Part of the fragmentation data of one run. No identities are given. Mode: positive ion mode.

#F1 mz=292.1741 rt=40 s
83.049:36 95.050:35 109.065:62 120.081:38 121.089:36 123.044:35 123.081:82 124.048:42 131.126:44 136.077:48 139.039:54 140.042:66 151.075:51 153.054:47 164.106:40 165.091:52 169.086:94 171.066:36 193.086:66 204.139:39 208.068:37 211.060:51 211.096:38 234.113:76 239.092:46 256.134:36 274.105:49 274.145:100

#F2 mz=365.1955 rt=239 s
81.070:11 91.054:7 93.070:10 95.086:13 97.065:8 99.044:12 105.070:8 107.086:12 109.065:17 109.101:8 111.081:9 119.086:15 121.102:9 123.081:22 125.096:10 133.102:9 135.081:12 137.096:10 149.097:10 159.117:8 161.096:8 163.112:9 179.107:8 193.085:15 251.125:9 319.190:9 347.185:15 365.194:100

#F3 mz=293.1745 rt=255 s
81.070:26 93.070:27 95.049:18 95.086:31 99.044:24 105.070:22 107.086:38 109.065:19 109.101:28 119.086:33 121.101:28 123.081:38 125.096:37 127.112:19 133.101:28 135.081:21 137.096:27 145.101:20 147.117:31 149.096:26 149.133:18 151.112:22 159.117:18 163.112:21 205.157:26 275.164:34 275.201:40 293.173:100

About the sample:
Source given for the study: Homo sapiens
MS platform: Q Exactive
Study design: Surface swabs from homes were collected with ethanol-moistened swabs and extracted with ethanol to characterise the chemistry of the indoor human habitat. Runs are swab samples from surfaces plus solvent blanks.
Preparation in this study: Surfaces swabbed about 1 min with ethanol-moistened swabs; metabolites extracted with ethanol; analysed by LC-MS on a Q Exactive.
Extract: ethanol
Material: surface swab
Setting: house
Dataset: Homechem LCMS data
